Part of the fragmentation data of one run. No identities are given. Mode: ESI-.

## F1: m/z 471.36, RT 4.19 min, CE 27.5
(396.29 | 100.0)|(427.35 | 48.7)|(409.36 | 45.2)|(453.29 | 42.7)|(352.35 | 36.6)|(356.27 | 27.3)|(397.39 | 18.8)|(339.43 | 12.5)|(410.44 | 11.8)|(428.43 | 11.3)|(353.42 | 10.8)|(357.37 | 10.4)|(454.45 | 10.1)|(414.30 | 10.1)|(378.18 | 4.6)|(321.15 | 4.6)|(365.25 | 3.1)|(452.08 | 2.6)

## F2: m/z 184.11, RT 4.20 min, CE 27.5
(138.93 | 100.0)|(88.87 | 33.7)|(141.06 | 30.3)|(165.03 | 29.1)|(167.01 | 15.6)|(123.03 | 11.4)|(140.12 | 9.7)|(100.90 | 9.7)|(112.91 | 8.2)|(136.98 | 6.4)|(124.00 | 5.6)|(111.00 | 5.6)|(96.93 | 5.3)|(127.15 | 5.3)|(109.04 | 5.1)|(68.91 | 4.8)|(153.01 | 4.8)|(154.98 | 4.5)

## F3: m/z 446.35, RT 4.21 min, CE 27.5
(428.25 | 100.0)|(402.36 | 46.7)|(429.25 | 34.6)|(127.96 | 26.0)|(273.17 | 25.7)|(317.10 | 17.3)|(403.37 | 17.2)|(427.47 | 12.8)|(146.08 | 8.6)|(274.21 | 6.7)|(401.13 | 6.1)|(407.03 | 5.2)|(384.08 | 4.3)|(385.36 | 3.4)|(318.27 | 3.2)|(256.19 | 2.3)|(340.18 | 2.2)|(235.21 | 1.8)

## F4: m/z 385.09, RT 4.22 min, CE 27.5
(305.11 | 100.0)|(306.10 | 17.1)

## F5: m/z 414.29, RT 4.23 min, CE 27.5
(396.30 | 100.0)|(339.28 | 79.0)|(352.29 | 60.1)|(370.37 | 46.9)|(397.34 | 26.6)|(321.35 | 14.9)|(353.29 | 14.1)|(371.39 | 13.7)|(340.32 | 13.3)|(357.20 | 12.5)|(277.32 | 7.9)|(334.29 | 4.4)|(322.27 | 3.8)|(355.13 | 3.0)|(338.09 | 3.0)|(295.31 | 2.8)|(378.24 | 2.3)|(341.24 | 1.5)

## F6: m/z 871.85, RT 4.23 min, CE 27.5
(861.65 | 100.0)|(851.87 | 93.4)|(855.64 | 77.8)|(772.15 | 63.8)|(856.28 | 60.9)|(845.69 | 58.2)|(782.05 | 36.3)|(852.56 | 31.7)|(798.06 | 31.5)|(788.29 | 28.4)|(846.36 | 25.2)|(849.66 | 24.4)|(827.15 | 20.3)|(778.26 | 13.6)|(850.57 | 13.0)|(817.94 | 12.8)|(733.58 | 11.8)|(807.13 | 11.1)

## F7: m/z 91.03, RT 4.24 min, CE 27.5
(90.92 | 100.0)|(70.95 | 8.0)|(88.96 | 4.8)|(58.92 | 3.5)

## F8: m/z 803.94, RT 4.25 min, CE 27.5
(789.44 | 100.0)|(779.45 | 62.3)|(773.55 | 57.5)|(783.42 | 43.5)|(763.51 | 42.2)|(794.04 | 38.0)|(788.13 | 33.8)|(780.08 | 27.0)|(767.32 | 23.6)|(784.41 | 16.1)|(725.23 | 14.1)|(734.94 | 12.9)|(745.04 | 10.6)|(759.38 | 10.1)|(777.64 | 9.2)|(769.49 | 8.6)|(749.86 | 8.3)|(781.77 | 8.1)

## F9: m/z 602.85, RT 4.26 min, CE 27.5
(591.88 | 100.0)

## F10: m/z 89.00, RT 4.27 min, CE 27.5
(88.93 | 100.0)|(87.97 | 2.5)

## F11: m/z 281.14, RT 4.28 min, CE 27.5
(263.09 | 100.0)|(236.93 | 1.2)

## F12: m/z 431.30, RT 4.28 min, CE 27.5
(159.96 | 100.0)|(304.15 | 35.9)|(160.93 | 10.8)|(412.28 | 10.5)|(413.21 | 8.3)|(305.22 | 7.2)|(288.12 | 5.8)|(387.13 | 3.7)|(324.58 | 3.4)|(285.11 | 3.2)|(202.07 | 3.1)|(262.05 | 2.9)|(325.20 | 2.8)|(400.05 | 2.7)|(244.13 | 2.7)|(391.09 | 2.6)|(213.90 | 2.5)|(385.18 | 2.5)

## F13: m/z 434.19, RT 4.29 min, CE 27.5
(390.25 | 100.0)|(389.31 | 2.9)|(378.94 | 2.0)|(417.48 | 1.9)|(415.14 | 1.7)|(161.04 | 1.4)|(416.21 | 1.4)|(161.95 | 1.1)|(394.91 | 1.1)

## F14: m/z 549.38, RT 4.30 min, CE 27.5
(463.32 | 100.0)|(487.40 | 72.1)|(531.45 | 47.3)|(488.35 | 23.1)|(464.43 | 18.6)|(532.41 | 14.1)|(233.02 | 3.2)|(506.40 | 3.1)|(505.73 | 3.0)|(415.48 | 2.7)|(305.22 | 2.5)|(386.28 | 2.3)|(504.81 | 2.1)|(529.93 | 2.0)|(475.32 | 1.7)|(503.78 | 1.2)

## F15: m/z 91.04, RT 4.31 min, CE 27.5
(90.89 | 100.0)|(70.90 | 7.2)|(89.08 | 4.3)|(59.00 | 3.9)

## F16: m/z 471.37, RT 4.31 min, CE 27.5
(396.33 | 100.0)|(453.29 | 62.4)|(427.37 | 57.6)|(409.29 | 45.5)|(352.24 | 28.3)|(397.38 | 24.5)|(356.36 | 18.1)|(454.40 | 14.9)|(410.23 | 12.1)|(414.39 | 11.2)|(428.44 | 10.1)|(339.53 | 9.9)|(357.30 | 6.9)|(426.32 | 6.1)|(378.35 | 5.1)|(321.49 | 5.1)|(353.34 | 4.6)|(452.13 | 3.9)

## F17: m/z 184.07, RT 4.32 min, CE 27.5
(139.03 | 100.0)|(88.93 | 55.3)|(167.16 | 36.2)|(164.98 | 34.1)|(141.05 | 29.2)|(139.97 | 24.8)|(123.01 | 15.6)|(97.03 | 13.4)|(165.86 | 13.3)|(109.07 | 12.5)|(113.13 | 8.8)|(69.01 | 8.6)|(101.12 | 6.1)|(124.93 | 5.8)|(154.93 | 5.4)|(181.00 | 5.1)|(57.88 | 4.7)|(134.16 | 4.6)

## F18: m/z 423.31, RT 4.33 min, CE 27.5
(405.33 | 100.0)|(378.17 | 64.5)|(153.96 | 55.7)|(404.16 | 40.2)|(379.35 | 35.2)|(390.37 | 32.6)|(334.32 | 19.7)|(360.33 | 15.7)|(377.24 | 15.6)|(166.90 | 12.7)|(307.22 | 11.5)|(137.07 | 11.5)|(406.34 | 10.2)|(363.38 | 9.5)|(336.14 | 9.1)|(316.29 | 8.7)|(362.42 | 7.8)|(407.29 | 7.8)

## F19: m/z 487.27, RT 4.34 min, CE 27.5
(361.20 | 100.0)|(383.25 | 47.4)|(345.31 | 39.1)|(469.25 | 37.5)|(362.20 | 17.0)|(444.13 | 16.0)|(443.03 | 15.1)|(468.07 | 15.0)|(339.94 | 12.1)|(442.39 | 11.6)|(470.08 | 11.1)|(450.23 | 9.8)|(384.43 | 9.6)|(289.09 | 9.6)|(403.43 | 8.4)|(454.19 | 8.3)|(414.23 | 8.1)|(457.53 | 7.3)

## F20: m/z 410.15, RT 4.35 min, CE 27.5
(281.16 | 100.0)|(127.96 | 43.8)|(366.21 | 20.5)|(392.14 | 12.7)|(282.17 | 12.5)|(365.08 | 9.9)|(154.05 | 6.1)|(341.85 | 5.8)|(391.24 | 5.7)|(367.18 | 3.9)|(145.96 | 3.8)|(323.21 | 3.4)|(349.09 | 3.0)|(252.07 | 2.7)|(347.43 | 2.3)|(348.31 | 2.2)|(128.95 | 2.0)|(393.06 | 1.8)

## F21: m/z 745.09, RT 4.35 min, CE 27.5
(735.23 | 100.0)|(734.46 | 4.2)|(709.37 | 2.9)|(697.03 | 2.7)|(704.31 | 2.3)|(729.04 | 2.3)|(703.47 | 2.3)|(733.37 | 2.2)|(700.83 | 2.0)|(710.24 | 1.9)|(665.10 | 1.3)|(699.08 | 1.1)|(688.97 | 1.1)|(669.00 | 1.1)|(615.58 | 1.1)

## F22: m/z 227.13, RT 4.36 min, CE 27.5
(184.08 | 100.0)|(183.19 | 9.6)|(182.14 | 7.9)|(185.02 | 6.9)|(167.09 | 5.3)|(227.22 | 4.4)|(209.09 | 1.6)|(199.15 | 1.4)|(181.23 | 1.4)|(212.21 | 1.4)

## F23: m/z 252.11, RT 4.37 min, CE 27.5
(125.96 | 100.0)|(126.97 | 4.5)|(97.88 | 4.1)|(234.20 | 2.8)|(207.08 | 2.6)|(194.66 | 2.3)|(233.10 | 2.3)|(208.22 | 2.3)|(206.20 | 1.7)|(178.43 | 1.6)|(235.15 | 1.6)|(189.07 | 1.4)|(177.04 | 1.2)

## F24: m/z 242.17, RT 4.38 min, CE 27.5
(180.02 | 100.0)|(167.05 | 20.0)|(224.09 | 17.3)|(198.12 | 13.7)|(85.96 | 12.2)|(181.15 | 9.1)|(213.01 | 7.6)|(225.09 | 7.2)|(197.24 | 6.6)|(199.10 | 5.1)|(223.36 | 4.4)|(74.05 | 2.7)|(212.36 | 2.4)|(170.26 | 2.2)|(123.01 | 2.1)|(168.03 | 1.8)|(169.08 | 1.5)|(228.99 | 1.2)

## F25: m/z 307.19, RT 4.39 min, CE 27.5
(259.18 | 100.0)|(261.17 | 88.0)|(260.33 | 23.3)|(262.11 | 18.2)|(278.99 | 7.3)|(262.96 | 6.6)|(289.19 | 6.5)|(233.13 | 4.0)|(257.21 | 2.8)|(245.14 | 2.7)|(239.32 | 1.3)|(207.10 | 1.1)|(231.17 | 1.1)|(204.97 | 1.1)

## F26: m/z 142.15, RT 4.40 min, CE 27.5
(142.17 | 100.0)|(133.34 | 2.8)|(127.15 | 2.6)|(71.07 | 2.1)|(96.97 | 1.7)|(100.81 | 1.6)|(98.97 | 1.2)|(122.85 | 1.0)|(113.10 | 0.9)|(123.83 | 0.9)|(112.00 | 0.7)|(101.86 | 0.6)|(109.97 | 0.5)

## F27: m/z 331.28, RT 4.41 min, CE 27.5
(287.15 | 100.0)|(269.21 | 53.5)|(243.17 | 28.2)|(313.23 | 24.4)|(288.18 | 17.0)|(161.96 | 13.5)|(270.20 | 9.2)|(314.29 | 6.9)|(253.21 | 4.7)|(189.11 | 4.5)|(244.33 | 4.4)|(251.32 | 3.1)|(163.04 | 2.3)|(295.21 | 1.9)|(312.63 | 1.8)|(177.24 | 1.8)|(199.05 | 1.5)|(117.08 | 1.2)

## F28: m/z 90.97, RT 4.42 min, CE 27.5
(90.94 | 100.0)|(70.86 | 7.9)|(59.00 | 3.8)|(88.95 | 3.4)

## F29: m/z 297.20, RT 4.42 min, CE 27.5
(235.18 | 100.0)|(279.14 | 63.8)|(236.27 | 18.3)|(280.20 | 10.7)|(278.12 | 9.9)|(253.20 | 2.4)|(209.98 | 2.4)|(252.11 | 1.8)|(282.14 | 1.7)|(281.10 | 1.2)

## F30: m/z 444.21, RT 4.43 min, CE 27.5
(426.23 | 100.0)|(146.02 | 74.3)|(315.23 | 72.6)|(400.33 | 56.9)|(427.30 | 43.9)|(127.96 | 43.2)|(271.14 | 18.7)|(314.10 | 13.6)|(401.37 | 12.1)|(399.14 | 11.5)|(271.96 | 8.5)|(316.12 | 7.9)|(224.86 | 5.7)|(146.84 | 5.3)|(253.06 | 5.3)|(193.89 | 5.2)|(281.51 | 3.6)|(299.19 | 3.2)

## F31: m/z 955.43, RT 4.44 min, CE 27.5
(937.54 | 100.0)|(938.18 | 57.5)|(934.05 | 27.9)|(929.01 | 23.9)|(931.64 | 22.7)|(940.50 | 15.2)|(934.74 | 7.3)|(925.44 | 6.4)|(939.38 | 6.1)|(922.98 | 4.8)|(929.89 | 3.8)|(926.90 | 2.1)|(932.47 | 2.1)

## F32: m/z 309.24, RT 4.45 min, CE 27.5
(247.17 | 100.0)|(291.14 | 55.8)|(248.25 | 15.5)|(292.21 | 9.9)|(265.26 | 3.4)|(139.00 | 1.3)|(198.05 | 1.1)

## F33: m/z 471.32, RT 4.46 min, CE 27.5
(453.29 | 100.0)|(341.13 | 56.4)|(454.34 | 49.9)|(452.43 | 47.4)|(341.79 | 18.7)|(427.35 | 17.0)|(426.60 | 16.2)|(365.12 | 16.0)|(384.14 | 14.1)|(428.26 | 13.5)|(425.91 | 12.5)|(357.18 | 11.1)|(438.41 | 10.9)|(397.32 | 9.6)|(240.03 | 9.2)|(408.98 | 8.9)|(229.16 | 8.9)|(340.29 | 8.7)

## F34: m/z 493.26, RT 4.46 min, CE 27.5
(475.27 | 100.0)|(476.22 | 31.2)|(373.18 | 26.7)|(448.27 | 10.9)|(474.40 | 8.6)|(449.17 | 7.7)|(462.06 | 5.8)|(450.48 | 5.2)|(493.00 | 5.0)|(363.24 | 4.5)|(285.64 | 3.6)|(459.40 | 2.9)|(446.63 | 2.8)|(435.23 | 2.8)|(464.29 | 2.7)|(374.17 | 2.7)|(408.90 | 2.6)|(388.45 | 2.3)

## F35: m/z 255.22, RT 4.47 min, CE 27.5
(211.14 | 100.0)|(212.19 | 37.2)|(237.18 | 30.6)|(255.28 | 10.4)|(236.28 | 8.5)|(210.48 | 8.0)|(196.89 | 7.6)|(127.07 | 6.2)|(223.91 | 6.1)|(209.33 | 6.1)|(238.39 | 5.8)|(193.16 | 4.5)|(239.24 | 3.9)|(194.19 | 3.4)|(192.12 | 3.3)|(226.09 | 3.2)|(225.27 | 3.1)|(183.91 | 3.0)

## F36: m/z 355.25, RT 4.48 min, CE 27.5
(311.16 | 100.0)|(161.87 | 60.4)|(312.28 | 9.2)|(193.14 | 6.9)|(163.13 | 4.2)|(337.09 | 3.7)|(237.00 | 1.6)|(293.13 | 1.6)|(338.13 | 1.2)|(209.07 | 1.1)

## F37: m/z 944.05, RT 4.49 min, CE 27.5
(620.41 | 100.0)|(870.36 | 57.2)|(761.22 | 52.3)|(618.33 | 38.1)|(621.41 | 38.1)|(871.14 | 36.7)|(928.74 | 16.8)|(848.97 | 16.1)|(619.64 | 15.9)|(911.84 | 14.7)|(739.46 | 14.6)|(907.53 | 14.0)|(762.11 | 12.2)|(925.48 | 10.5)|(930.44 | 10.1)|(924.70 | 9.3)|(851.13 | 9.2)|(872.02 | 8.3)

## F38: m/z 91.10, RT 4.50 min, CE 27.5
(90.90 | 100.0)|(70.87 | 7.0)|(58.90 | 4.5)|(88.94 | 3.7)

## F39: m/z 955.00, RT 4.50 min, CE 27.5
(937.50 | 100.0)|(933.95 | 15.4)|(928.84 | 12.6)|(931.61 | 10.7)|(940.10 | 7.3)|(642.42 | 5.7)|(936.31 | 4.9)|(922.20 | 3.6)|(927.73 | 3.2)|(923.37 | 2.9)|(938.77 | 2.9)|(924.71 | 2.8)|(930.31 | 2.6)|(618.41 | 2.4)|(934.64 | 1.4)|(940.74 | 1.4)|(910.44 | 1.4)|(911.40 | 1.0)

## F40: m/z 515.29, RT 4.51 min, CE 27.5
(497.30 | 100.0)|(411.29 | 27.2)|(498.35 | 22.5)|(412.41 | 5.8)|(393.30 | 1.9)|(513.30 | 1.8)|(394.33 | 1.2)

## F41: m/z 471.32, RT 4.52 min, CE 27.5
(453.19 | 100.0)|(454.27 | 32.2)|(427.34 | 11.7)|(426.69 | 6.6)|(365.90 | 5.6)|(437.37 | 5.4)|(428.21 | 5.3)|(448.14 | 4.8)|(341.37 | 4.6)|(409.12 | 4.2)|(438.11 | 3.9)|(353.25 | 3.4)|(382.01 | 2.9)|(195.22 | 2.8)|(313.22 | 2.7)|(442.34 | 2.7)|(443.64 | 2.6)|(467.91 | 2.5)

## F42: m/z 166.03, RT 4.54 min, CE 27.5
(148.94 | 100.0)|(166.07 | 88.5)|(157.09 | 79.9)|(121.12 | 37.6)|(136.91 | 28.3)|(123.03 | 22.5)|(151.10 | 21.2)|(122.39 | 19.6)|(136.19 | 16.0)|(96.98 | 10.1)|(148.02 | 8.9)|(157.70 | 8.0)|(149.98 | 7.9)|(108.51 | 6.1)|(119.10 | 6.1)|(152.10 | 5.6)|(147.05 | 5.5)|(70.97 | 5.3)

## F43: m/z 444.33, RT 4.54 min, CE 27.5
(426.15 | 100.0)|(400.30 | 92.1)|(145.89 | 44.0)|(427.18 | 29.3)|(127.91 | 25.3)|(314.23 | 25.2)|(401.36 | 24.7)|(315.16 | 23.5)|(271.19 | 22.1)|(225.07 | 13.9)|(399.08 | 8.8)|(382.41 | 7.3)|(272.32 | 6.4)|(316.22 | 4.4)|(193.91 | 4.0)|(371.39 | 3.3)|(146.99 | 3.3)|(181.10 | 2.9)

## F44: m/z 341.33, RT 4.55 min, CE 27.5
(223.18 | 100.0)|(296.99 | 22.1)|(298.20 | 18.8)|(323.21 | 4.8)|(241.17 | 3.9)|(224.18 | 3.4)|(267.13 | 2.8)|(250.19 | 2.3)|(249.17 | 1.5)|(180.94 | 1.5)|(230.95 | 1.4)|(322.20 | 1.2)|(324.19 | 1.1)|(299.05 | 1.0)

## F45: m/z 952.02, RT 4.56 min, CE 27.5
(930.25 | 100.0)|(929.63 | 58.8)|(936.41 | 5.5)|(925.75 | 1.8)|(940.51 | 1.6)|(937.41 | 1.6)|(864.86 | 1.6)|(750.41 | 1.1)|(919.53 | 1.1)

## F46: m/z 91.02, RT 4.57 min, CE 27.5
(90.98 | 100.0)|(70.95 | 7.2)|(58.92 | 3.5)|(88.92 | 2.7)

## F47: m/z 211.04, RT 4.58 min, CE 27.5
(153.96 | 100.0)|(167.17 | 43.6)|(191.99 | 1.8)|(148.02 | 1.6)

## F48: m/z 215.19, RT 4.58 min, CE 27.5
(169.03 | 100.0)|(197.12 | 11.1)|(170.10 | 10.5)|(113.08 | 7.8)|(171.01 | 7.2)|(195.12 | 5.0)|(179.09 | 4.7)|(215.17 | 3.4)|(84.94 | 2.7)|(182.91 | 2.4)|(153.30 | 2.3)|(82.97 | 2.3)|(157.06 | 1.5)|(198.11 | 1.3)|(81.05 | 1.1)|(196.17 | 1.1)|(142.94 | 1.1)|(172.02 | 1.1)

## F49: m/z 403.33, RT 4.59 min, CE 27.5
(223.14 | 100.0)|(385.36 | 45.3)|(359.46 | 44.5)|(297.15 | 22.7)|(384.12 | 20.5)|(360.23 | 16.4)|(222.15 | 16.3)|(371.19 | 15.7)|(358.26 | 15.5)|(335.08 | 15.4)|(369.99 | 13.8)|(224.19 | 13.6)|(143.07 | 12.7)|(160.82 | 12.1)|(343.97 | 10.9)|(148.99 | 9.3)|(323.01 | 9.3)|(283.26 | 8.8)

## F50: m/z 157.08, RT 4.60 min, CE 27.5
(157.07 | 100.0)

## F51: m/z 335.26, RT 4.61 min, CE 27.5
(294.95 | 100.0)|(317.30 | 20.2)|(273.21 | 14.1)|(275.35 | 14.0)|(291.18 | 9.5)|(290.22 | 8.1)|(187.18 | 7.1)|(295.90 | 7.0)|(257.06 | 5.4)|(316.09 | 5.3)|(274.62 | 4.4)|(272.15 | 4.3)|(100.82 | 3.9)|(303.20 | 2.9)|(292.26 | 1.8)|(151.27 | 1.8)|(204.56 | 1.5)|(299.14 | 1.5)

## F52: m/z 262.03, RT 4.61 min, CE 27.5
(181.00 | 100.0)|(79.95 | 19.1)|(182.01 | 8.0)|(136.99 | 5.4)|(205.15 | 2.4)|(233.05 | 1.8)|(207.00 | 1.8)|(230.93 | 1.5)|(81.03 | 1.2)|(220.79 | 1.1)|(190.19 | 1.0)|(244.40 | 1.0)

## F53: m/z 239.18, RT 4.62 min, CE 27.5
(221.14 | 100.0)|(128.98 | 79.2)|(195.12 | 13.0)|(222.24 | 7.8)|(155.05 | 4.9)|(223.06 | 4.6)|(83.06 | 3.5)|(177.11 | 3.2)|(110.83 | 3.0)|(137.09 | 2.6)|(130.04 | 1.2)|(126.87 | 1.1)|(113.01 | 1.0)

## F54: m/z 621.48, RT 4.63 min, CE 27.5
(535.39 | 100.0)|(559.38 | 66.9)|(603.45 | 52.3)|(536.47 | 31.1)|(560.44 | 27.6)|(604.53 | 16.5)|(577.36 | 5.3)|(305.30 | 3.1)|(377.34 | 2.7)|(576.01 | 1.8)|(602.33 | 1.7)

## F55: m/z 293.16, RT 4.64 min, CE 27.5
(236.09 | 100.0)|(221.20 | 37.4)|(237.17 | 1.2)

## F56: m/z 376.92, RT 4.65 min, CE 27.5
(314.99 | 100.0)|(358.81 | 9.4)|(293.20 | 3.3)|(332.18 | 1.0)

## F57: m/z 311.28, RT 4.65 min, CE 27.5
(249.22 | 100.0)|(293.22 | 33.1)|(250.19 | 12.2)|(294.26 | 6.1)

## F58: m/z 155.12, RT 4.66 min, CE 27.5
(155.17 | 100.0)|(127.13 | 7.6)|(136.95 | 4.0)|(111.04 | 3.1)|(146.25 | 1.3)|(71.00 | 0.9)|(125.05 | 0.9)|(109.94 | 0.6)

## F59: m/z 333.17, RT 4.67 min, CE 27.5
(287.21 | 100.0)|(285.11 | 56.2)|(288.21 | 18.1)|(286.19 | 10.8)|(205.08 | 9.3)|(315.22 | 5.1)|(283.20 | 5.1)|(217.06 | 4.1)|(203.08 | 4.0)|(259.13 | 3.3)|(231.19 | 2.2)|(314.24 | 1.9)|(223.18 | 1.4)

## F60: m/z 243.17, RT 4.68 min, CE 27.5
(125.00 | 100.0)|(169.03 | 23.1)|(186.98 | 1.6)

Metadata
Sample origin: Rattus norvegicus
Instrument: Thermo Q Exactive Orbitrap
Method: negative mode, reversed phase C18-PFP
Material: brain tissue
Sample: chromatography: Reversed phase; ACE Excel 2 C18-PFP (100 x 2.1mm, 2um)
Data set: Cocaine administration and withdrawal
